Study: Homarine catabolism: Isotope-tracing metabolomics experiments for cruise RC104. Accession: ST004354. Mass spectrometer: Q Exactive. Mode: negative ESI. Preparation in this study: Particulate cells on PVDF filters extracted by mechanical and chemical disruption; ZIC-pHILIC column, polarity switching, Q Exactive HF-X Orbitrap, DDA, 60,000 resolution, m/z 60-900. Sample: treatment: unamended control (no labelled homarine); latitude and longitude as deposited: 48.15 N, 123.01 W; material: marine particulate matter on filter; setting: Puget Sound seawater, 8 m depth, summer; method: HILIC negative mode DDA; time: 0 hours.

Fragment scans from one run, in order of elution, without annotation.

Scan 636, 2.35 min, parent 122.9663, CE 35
56.9946:240 58.0286:180 59.9840:107 60.0796:71 64.0181:130 78.9526:72 79.0287:68 81.0446:999 82.0286:266 95.0603:66 96.0441:66 118.9888:65

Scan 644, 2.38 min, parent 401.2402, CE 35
61.9871:999 121.0284:10

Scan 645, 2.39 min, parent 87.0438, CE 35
50.3635:29 53.6347:30 55.8511:26 65.6622:28 66.3381:38 67.4056:32 75.3919:32 76.2466:32 78.9173:31 82.7757:30 87.0439:999

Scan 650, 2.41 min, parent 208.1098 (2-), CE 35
61.9872:110 71.0127:173 83.0489:22 93.0439:43 94.0286:140 111.0805:119 115.0026:181 121.0284:353 125.0961:114 127.1257:23 145.7011:22 164.0708:22 164.0788:23 167.1074:26 168.0493:30 173.0813:37 186.1149:999 186.6167:201 187.0968:51 195.1198:26 199.1048:26 208.1100:888 218.6082:85 301.2172:263 302.2210:54 313.2178:123 328.2403:31 398.2094:25

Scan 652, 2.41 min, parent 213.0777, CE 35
63.9612:97 64.9690:200 65.9684:15 66.9649:8 91.9800:5 92.0493:31 93.0527:34 134.0271:5 136.0427:26 137.0462:19 141.0005:38 142.0042:46 146.0967:10 147.0999:70 148.1122:14 149.1155:116 156.0114:17 157.0153:19 213.0780:999

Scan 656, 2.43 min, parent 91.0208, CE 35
50.0024:42 59.9661:140 64.0181:14 74.9896:999 75.9610:98 76.9688:20 91.0209:386

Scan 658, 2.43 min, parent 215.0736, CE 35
64.9690:7 65.9570:105 66.9648:223 73.0283:10 81.9520:6 85.0283:9 92.0494:34 93.0528:37 125.0960:8 138.0386:27 139.0418:17 142.9962:34 143.9997:51 144.0081:44 147.0999:82 148.9613:6 149.1155:143 153.0914:6 158.0072:14 159.0107:28 171.0190:10 171.1019:18 172.0034:9 215.0736:999

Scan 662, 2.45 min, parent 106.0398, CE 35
59.9953:8 64.0180:113 65.0133:150 79.0290:7 82.8966:6 106.0399:999

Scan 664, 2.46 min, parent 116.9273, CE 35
73.0283:8 90.0086:11 99.9246:197 116.9274:999

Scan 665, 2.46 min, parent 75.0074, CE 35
51.0852:22 59.9661:999 60.5283:22 66.2953:22 75.0075:475

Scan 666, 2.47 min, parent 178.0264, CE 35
79.9559:298 120.0207:378 121.0285:329 134.0319:638 135.0440:439 136.0156:286 138.9097:421 156.9201:999

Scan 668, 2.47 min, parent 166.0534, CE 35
79.9561:457 80.9640:36 166.0535:999

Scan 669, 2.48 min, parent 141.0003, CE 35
58.8900:26 61.9113:27 63.9612:170 74.9926:999 93.0132:28 93.0333:27 93.0892:25 97.0451:28 114.0089:34 141.0008:150

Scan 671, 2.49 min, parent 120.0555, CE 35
61.0446:16 65.0132:42 79.0289:31 120.0556:999

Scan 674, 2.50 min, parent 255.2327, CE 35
255.2328:999

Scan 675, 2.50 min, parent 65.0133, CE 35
64.0054:27 64.9690:15 65.0133:999

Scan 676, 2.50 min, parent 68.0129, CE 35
50.0024:305 52.6054:12 56.2214:11 57.6475:11 63.9354:11 64.6785:10 65.9973:18 68.0130:999

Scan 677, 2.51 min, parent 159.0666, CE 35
59.0125:50 61.9871:53 65.0028:48 65.0133:376 71.0489:45 74.9925:170 78.9177:999 83.0490:48 84.9954:46 85.0226:41 90.0085:96 91.0289:71 93.0527:136 97.0646:155 106.0400:332 113.0597:69 113.0959:126 115.0753:173 118.0399:192 118.9410:615 119.0477:102 132.0557:386 132.0645:53 136.9515:212 141.0185:46 142.0402:41 151.0382:47 159.0665:543

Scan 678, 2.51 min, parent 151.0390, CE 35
53.9750:60 67.0288:114 69.9635:62 75.0149:58 79.9562:108 81.0445:89 88.0230:65 107.0488:79 109.0397:96 121.0283:87 123.0186:78 136.0155:999 136.0520:73 151.0393:595

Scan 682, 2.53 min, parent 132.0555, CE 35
50.0209:39 51.9553:41 60.0022:38 64.0181:73 65.0132:110 67.0290:770 72.0933:47 77.0134:76 81.0446:234 91.0289:999 93.0000:131 105.0447:273 132.0556:820

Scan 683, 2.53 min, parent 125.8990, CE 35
54.0798:26 65.0949:26 87.0162:26 125.8988:999

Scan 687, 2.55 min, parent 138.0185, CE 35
68.9854:36 74.8929:34 96.0556:88 96.9589:119 108.0205:314 115.9196:94 138.0186:999

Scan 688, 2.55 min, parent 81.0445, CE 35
57.0369:5 64.0180:55 65.0133:194 81.0446:999

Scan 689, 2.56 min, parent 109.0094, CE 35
50.0024:38 50.9273:13 58.0286:84 64.0181:37 65.0133:29 67.0290:999 68.0130:142 78.9416:13 79.0288:30 81.0445:20 82.0286:225 82.8960:13 89.0032:59 109.0095:177

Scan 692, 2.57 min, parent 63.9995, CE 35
51.9597:28 54.2285:26 63.9995:999

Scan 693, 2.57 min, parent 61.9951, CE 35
60.9919:5 61.9872:999 61.9952:400

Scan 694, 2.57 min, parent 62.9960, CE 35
62.9961:999

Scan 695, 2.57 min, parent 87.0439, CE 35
57.0219:24 79.1147:31 87.0439:999

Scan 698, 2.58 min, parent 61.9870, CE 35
60.9919:8 61.9872:999 61.9952:383

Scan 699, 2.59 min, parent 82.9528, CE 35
66.9580:54 82.9529:999

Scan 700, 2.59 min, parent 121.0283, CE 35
60.9876:34 65.9973:186 70.9961:28 72.0483:35 75.9947:31 93.0334:263 94.9917:37 121.0284:999

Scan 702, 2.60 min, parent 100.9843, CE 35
53.0135:114 54.9681:114 56.9946:999 57.0334:158 58.0286:297 60.9919:601 68.9015:109 74.9925:305 84.9498:131 90.9382:122

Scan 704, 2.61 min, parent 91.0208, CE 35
50.0024:173 59.0127:12 59.9661:142 60.9663:11 64.0181:39 65.0133:11 74.9896:999 75.9610:165 76.9688:23 91.0209:531

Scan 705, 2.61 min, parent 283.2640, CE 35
216.2075:15 283.2643:999

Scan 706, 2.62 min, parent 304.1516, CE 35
52.5607:72 53.2647:84 55.7588:84 57.0888:72 57.1982:72 61.9872:999 72.1971:107 72.2720:94 73.1700:95 79.0144:88 93.8296:92 100.5581:90 159.5247:80 218.3000:321 227.4518:104

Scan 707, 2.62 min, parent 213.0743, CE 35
63.9612:97 64.9691:210 65.9684:14 66.9649:7 92.0494:27 93.0528:32 136.0429:29 137.0463:16 141.0006:37 142.0042:46 146.0969:10 147.0999:74 148.1121:11 149.1156:123 156.0116:18 157.0154:25 213.0781:999

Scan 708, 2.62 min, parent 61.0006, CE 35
60.9919:999

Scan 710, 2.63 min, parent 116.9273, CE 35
73.0282:6 90.0085:8 99.9246:204 116.9274:999

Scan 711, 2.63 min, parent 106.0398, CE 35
59.9953:7 64.0180:112 65.0133:147 106.0399:999

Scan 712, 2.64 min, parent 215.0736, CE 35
59.0125:5 64.9690:8 65.9570:108 66.9649:247 92.0494:26 93.0527:34 93.9757:6 114.9353:7 120.8930:5 138.0387:27 139.0420:20 142.9964:41 143.9998:48 144.0081:54 147.0999:80 149.1155:128 158.0075:17 159.0107:25 171.0193:10 171.1026:5 172.0031:6 194.0070:5 215.0736:999

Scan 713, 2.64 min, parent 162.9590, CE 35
56.9946:999 61.9871:24 65.0134:30 78.9235:12 79.9562:15 81.0448:13 82.0398:65 95.0603:27 96.9871:16 100.9845:18 119.0493:32 120.0433:19 120.0559:30 121.0509:278 122.9665:434 135.0444:23 136.0506:62 140.9772:297 162.9590:81

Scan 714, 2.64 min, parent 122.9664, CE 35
56.9946:712 58.0286:157 59.9841:227 60.9919:87 64.0181:108 66.8979:84 81.0446:999 82.0286:256 82.9529:92 96.0441:85

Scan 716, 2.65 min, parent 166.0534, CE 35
79.9561:485 80.9639:37 166.0535:999

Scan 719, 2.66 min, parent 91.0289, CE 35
50.0024:256 59.0127:20 59.9661:127 64.0055:13 64.0181:54 65.0133:20 74.9896:769 75.9610:123 76.9687:14 91.0289:999

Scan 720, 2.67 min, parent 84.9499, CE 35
68.9550:51 84.9499:999

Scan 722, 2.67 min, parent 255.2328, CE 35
255.2329:999

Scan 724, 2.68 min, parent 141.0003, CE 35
51.9483:37 63.9613:197 70.0657:32 74.9926:999 93.0333:60 114.0087:42 129.1616:40 141.0005:200

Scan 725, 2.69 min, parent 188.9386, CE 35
56.9946:932 59.9841:173 65.0019:16 65.0133:23 68.9718:17 81.9376:16 82.9529:31 83.0490:19 85.0082:38 87.0074:16 105.0145:82 106.0400:19 116.9419:15 128.9981:36 147.0669:21 148.8587:15 148.9610:37 162.9591:31 169.0109:21 182.0558:15 188.9387:999

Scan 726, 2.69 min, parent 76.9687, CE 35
59.9661:37 59.9841:66 76.9688:999

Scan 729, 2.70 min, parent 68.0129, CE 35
50.0024:298 54.0576:9 65.9974:23 68.0130:999

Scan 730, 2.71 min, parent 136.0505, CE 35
55.8919:267 65.0132:404 65.9972:319 71.9708:337 79.9560:333 96.0319:402 118.0399:522 131.0941:282 136.0507:999
